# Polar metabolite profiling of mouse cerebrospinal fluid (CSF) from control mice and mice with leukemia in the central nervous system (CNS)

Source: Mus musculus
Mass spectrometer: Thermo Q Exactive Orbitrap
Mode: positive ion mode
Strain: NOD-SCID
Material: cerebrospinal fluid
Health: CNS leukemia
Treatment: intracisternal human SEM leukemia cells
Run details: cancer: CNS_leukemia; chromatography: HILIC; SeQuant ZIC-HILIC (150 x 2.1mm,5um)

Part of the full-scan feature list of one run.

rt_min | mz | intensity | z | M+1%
9.82 | 267.118 | 5.1e5 | - | -
9.82 | 257.147 | 4.0e5 | - | -
9.82 | 405.113 | 3.0e5 | - | -
9.82 | 164.128 | 2.6e5 | - | -
9.82 | 466.154 | 2.3e5 | - | -
9.85 | 275.039 | 1.5e6 | - | -
9.85 | 198.084 | 4.5e5 | - | -
9.85 | 172.116 | 3.2e5 | - | -
9.87 | 200.103 | 8.5e5 | - | -
9.87 | 115.086 | 6.8e5 | - | -
9.87 | 188.175 | 4.9e5 | - | -
9.87 | 276.107 | 4.2e5 | - | -
9.87 | 405.100 | 4.2e5 | - | -
9.87 | 107.065 | 4.0e5 | - | -
9.87 | 263.123 | 4.0e5 | - | -
9.87 | 89.055 | 3.9e5 | - | -
9.87 | 177.090 | 3.1e5 | - | -
9.87 | 160.073 | 2.7e5 | - | -
9.87 | 133.097 | 2.4e5 | - | -
9.90 | 116.070 | 1.0e6 | - | -
9.90 | 224.102 | 8.0e5 | - | -
9.90 | 153.071 | 5.6e5 | - | -
9.90 | 177.100 | 5.2e5 | - | -
9.90 | 70.065 | 4.6e5 | - | -
9.90 | 436.341 | 3.3e5 | - | -
9.93 | 223.118 | 1.8e6 | - | -
9.93 | 194.066 | 1.2e6 | - | -
9.93 | 249.144 | 1.0e6 | - | -
9.93 | 250.154 | 9.7e5 | - | -
9.93 | 164.055 | 7.8e5 | - | -
9.93 | 104.107 | 6.6e5 | - | -
9.93 | 305.086 | 6.0e5 | - | -
9.93 | 232.092 | 6.0e5 | - | -
9.93 | 242.126 | 3.9e5 | - | -
9.93 | 222.080 | 2.9e5 | - | -
9.93 | 214.098 | 2.6e5 | - | -
9.93 | 377.070 | 2.0e5 | - | -
9.93 | 196.081 | 1.9e5 | - | -
9.95 | 282.117 | 1.9e6 | - | -
9.95 | 110.071 | 1.8e6 | - | -
9.95 | 364.123 | 1.4e6 | - | -
9.95 | 652.052 | 1.4e6 | 1 | 29
9.95 | 544.011 | 1.3e6 | 1 | 25
9.95 | 312.091 | 1.2e6 | - | -
9.95 | 262.050 | 7.9e5 | - | -
9.95 | 218.113 | 5.0e5 | - | -
9.95 | 317.047 | 4.4e5 | - | -
9.95 | 184.065 | 2.9e5 | - | -
9.95 | 428.139 | 2.8e5 | - | -
9.95 | 484.165 | 2.7e5 | - | -
9.95 | 146.092 | 2.6e5 | - | -
9.98 | 301.102 | 5.6e5 | - | -
9.98 | 140.126 | 4.1e5 | - | -
9.98 | 407.030 | 3.4e5 | - | -
9.98 | 374.118 | 2.7e5 | - | -
9.98 | 346.076 | 2.6e5 | - | -
9.98 | 215.016 | 2.5e5 | - | -
9.98 | 270.060 | 2.4e5 | - | -
9.98 | 375.103 | 2.1e5 | - | -
9.98 | 286.055 | 2.1e5 | - | -
10.01 | 245.065 | 3.7e5 | - | -
10.01 | 468.133 | 1.9e5 | - | -
10.03 | 139.055 | 1.7e6 | - | -
10.03 | 459.074 | 8.7e5 | - | -
10.03 | 134.045 | 3.3e5 | - | -
10.03 | 219.133 | 2.9e5 | - | -
10.03 | 193.061 | 2.6e5 | - | -
10.03 | 92.046 | 2.1e5 | - | -
10.06 | 299.036 | 2.1e6 | 1 | 12
10.06 | 221.076 | 2.1e6 | - | -
10.06 | 454.118 | 1.2e6 | - | -
10.06 | 437.091 | 1.2e6 | - | -
10.06 | 321.053 | 1.0e6 | - | -
10.06 | 173.021 | 9.8e5 | - | -
10.06 | 530.054 | 4.5e5 | - | -
10.06 | 234.076 | 4.1e5 | - | -
10.06 | 330.064 | 3.4e5 | - | -
10.06 | 370.075 | 2.2e5 | - | -
10.06 | 100.039 | 2.0e5 | - | -
10.06 | 315.118 | 1.8e5 | - | -
10.09 | 247.044 | 1.3e6 | - | -
10.09 | 279.118 | 1.1e6 | - | -
10.09 | 602.155 | 1.1e6 | 1 | 24
10.09 | 176.055 | 9.9e5 | - | -
10.09 | 366.083 | 9.0e5 | - | -
10.09 | 271.092 | 7.2e5 | - | -
10.09 | 201.039 | 4.8e5 | - | -
10.09 | 315.081 | 3.7e5 | - | -
10.09 | 98.984 | 3.5e5 | - | -
10.09 | 315.010 | 3.4e5 | - | -
10.09 | 276.090 | 3.3e5 | - | -
10.09 | 426.123 | 2.6e5 | - | -
10.09 | 286.102 | 2.2e5 | - | -
10.11 | 321.044 | 1.2e6 | - | -
10.11 | 482.149 | 6.0e5 | - | -
10.11 | 442.118 | 5.7e5 | - | -
10.11 | 333.139 | 3.9e5 | - | -
10.11 | 171.028 | 3.0e5 | - | -
10.11 | 273.119 | 2.5e5 | - | -
10.11 | 240.050 | 1.8e5 | - | -
10.14 | 330.128 | 3.1e5 | - | -
10.14 | 234.108 | 2.4e5 | - | -
10.19 | 143.154 | 2.3e6 | - | -
10.19 | 166.078 | 2.0e6 | - | -
10.19 | 166.080 | 9.3e5 | - | -
10.19 | 270.044 | 9.2e5 | - | -
10.19 | 389.070 | 9.2e5 | - | -
10.19 | 277.150 | 8.6e5 | - | -
10.19 | 166.128 | 8.0e5 | - | -
10.19 | 166.061 | 7.2e5 | - | -
10.19 | 192.067 | 6.7e5 | - | -
10.19 | 172.108 | 5.8e5 | - | -
10.19 | 287.158 | 4.9e5 | - | -
10.19 | 339.119 | 4.5e5 | - | -
10.19 | 198.123 | 3.8e5 | - | -
10.19 | 183.029 | 3.1e5 | - | -
10.19 | 212.103 | 2.9e5 | - | -
10.19 | 134.081 | 2.2e5 | - | -
10.22 | 167.068 | 1.3e6 | - | -
10.22 | 72.044 | 4.3e5 | - | -
10.25 | 166.077 | 1.5e6 | - | -
10.25 | 359.060 | 1.1e6 | - | -
10.25 | 377.106 | 8.0e5 | - | -
10.25 | 166.059 | 3.7e5 | - | -
10.25 | 166.085 | 3.2e5 | - | -
10.25 | 207.097 | 3.1e5 | - | -
10.25 | 298.101 | 2.7e5 | - | -
10.25 | 285.107 | 2.2e5 | - | -
10.25 | 103.039 | 2.1e5 | - | -
10.27 | 166.065 | 1.6e6 | - | -
10.27 | 248.123 | 9.5e5 | - | -
10.27 | 292.113 | 7.2e5 | - | -
10.27 | 423.078 | 5.7e5 | - | -
10.27 | 216.014 | 5.5e5 | - | -
10.27 | 263.076 | 4.4e5 | - | -
10.27 | 275.134 | 2.9e5 | - | -
10.27 | 290.019 | 2.9e5 | - | -
10.30 | 279.154 | 5.8e5 | - | -
10.30 | 234.024 | 5.1e5 | - | -
10.30 | 307.065 | 4.2e5 | - | -
10.30 | 213.040 | 3.2e5 | - | -
10.33 | 166.013 | 7.2e5 | - | -
10.33 | 175.082 | 6.3e5 | - | -
10.33 | 384.092 | 4.9e5 | - | -
10.33 | 308.133 | 3.6e5 | - | -
10.33 | 185.111 | 3.1e5 | - | -
10.35 | 342.138 | 2.4e6 | - | -
10.35 | 309.128 | 2.4e6 | - | -
10.35 | 203.102 | 2.2e6 | - | -
10.35 | 305.097 | 1.7e6 | - | -
10.35 | 215.066 | 8.8e5 | - | -
10.35 | 189.087 | 8.5e5 | - | -
10.35 | 242.065 | 8.4e5 | - | -
10.35 | 305.145 | 7.0e5 | - | -
10.35 | 74.098 | 3.9e5 | - | -
10.35 | 324.128 | 3.5e5 | - | -
10.35 | 302.097 | 3.4e5 | - | -
10.35 | 335.096 | 2.8e5 | - | -
10.38 | 176.066 | 1.3e6 | - | -
10.38 | 356.129 | 1.0e6 | - | -
10.38 | 352.123 | 1.0e6 | - | -
10.38 | 221.113 | 9.1e5 | - | -
10.38 | 288.071 | 8.1e5 | - | -
10.38 | 278.122 | 7.0e5 | - | -
10.38 | 299.086 | 6.1e5 | - | -
10.38 | 341.097 | 4.2e5 | - | -
10.38 | 404.117 | 3.5e5 | - | -
10.38 | 379.133 | 3.1e5 | - | -
10.38 | 462.123 | 2.8e5 | - | -
10.38 | 237.107 | 2.8e5 | - | -
10.38 | 167.045 | 2.6e5 | - | -
10.40 | 236.123 | 2.0e6 | - | -
10.40 | 320.108 | 1.4e6 | - | -
10.40 | 326.107 | 1.2e6 | - | -
10.40 | 303.081 | 9.9e5 | - | -
10.40 | 239.066 | 8.6e5 | - | -
10.40 | 374.107 | 8.4e5 | - | -
10.40 | 233.065 | 6.5e5 | - | -
10.40 | 450.123 | 6.3e5 | - | -
10.40 | 215.055 | 5.9e5 | - | -
10.40 | 262.102 | 5.9e5 | - | -
10.40 | 332.155 | 5.5e5 | - | -
10.40 | 434.128 | 5.5e5 | - | -
10.40 | 196.081 | 3.7e5 | - | -
10.40 | 211.071 | 3.1e5 | - | -
10.40 | 306.117 | 2.9e5 | - | -
10.40 | 171.040 | 2.8e5 | - | -
10.40 | 429.059 | 2.8e5 | - | -
10.40 | 395.128 | 2.7e5 | - | -
10.40 | 374.118 | 2.7e5 | - | -
10.40 | 402.114 | 2.7e5 | - | -
10.40 | 197.055 | 2.6e5 | - | -
10.40 | 312.071 | 2.3e5 | - | -
10.43 | 216.050 | 1.0e6 | - | -
10.43 | 380.118 | 1.0e6 | - | -
10.43 | 335.107 | 7.9e5 | - | -
10.43 | 410.128 | 7.5e5 | - | -
10.43 | 148.097 | 4.7e5 | - | -
10.43 | 305.049 | 4.0e5 | - | -
10.43 | 349.123 | 3.3e5 | - | -
